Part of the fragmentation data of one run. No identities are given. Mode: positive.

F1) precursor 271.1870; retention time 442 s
271.1876 <100> / 253.1585 <1> / 253.1213 <2> / 248.0439 <1> / 243.1369 <1>
243.0999 <2> / 229.1211 <1> / 225.1263 <1> / 225.0909 <1> / 211.1112 <1>

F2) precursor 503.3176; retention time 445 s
503.3177 <100>

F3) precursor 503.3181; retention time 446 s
503.3181 <100>

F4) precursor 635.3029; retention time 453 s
635.3113 <100> / 576.9929 <4> / 515.3564 <15> / 463.2316 <3> / 398.8415 <3>
194.2323 <3> / 145.0990 <3> / 131.9568 <3> / 115.0744 <4> / 111.1500 <3>

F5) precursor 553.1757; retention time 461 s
359.9869 <6> / 358.0441 <10> / 341.0306 <21> / 340.0319 <14> / 289.0804 <76>
288.0885 <13> / 287.0853 <100> / 268.9611 <6> / 109.0655 <6> / 100.0752 <43>

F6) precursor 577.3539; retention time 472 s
577.3464 <100> / 506.3364 <7> / 505.3331 <27> / 110.0959 <1>

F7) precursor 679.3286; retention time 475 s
593.7020 <14> / 435.0351 <12> / 237.1140 <12> / 224.8420 <12> / 201.2410 <25>
200.2360 <100> / 182.0688 <12> / 181.0846 <13> / 100.8612 <14> / 71.8876 <14>

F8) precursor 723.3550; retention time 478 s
709.5438 <42> / 507.2871 <45> / 322.9503 <45> / 235.1250 <41> / 219.0989 <45>
211.2034 <42> / 200.2350 <100> / 194.8270 <41> / 184.0715 <45> / 81.0818 <42>

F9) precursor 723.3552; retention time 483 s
723.3521 <100> / 680.8235 <1> / 603.3984 <4> / 408.1364 <1> / 260.7878 <1>
242.0519 <1> / 215.2554 <1> / 214.2521 <34> / 91.9254 <1> / 76.9245 <1>

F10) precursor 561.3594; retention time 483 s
561.3596 <100>

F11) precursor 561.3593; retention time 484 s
561.3595 <100>

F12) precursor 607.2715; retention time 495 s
607.2709 <100> / 487.3223 <4>

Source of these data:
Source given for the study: environmental samples
MS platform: LTQ Orbitrap Elite
Study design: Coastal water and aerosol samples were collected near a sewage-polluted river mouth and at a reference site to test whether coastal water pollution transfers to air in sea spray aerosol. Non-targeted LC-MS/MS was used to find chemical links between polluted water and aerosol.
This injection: material: sea spray aerosol on filter
Dataset: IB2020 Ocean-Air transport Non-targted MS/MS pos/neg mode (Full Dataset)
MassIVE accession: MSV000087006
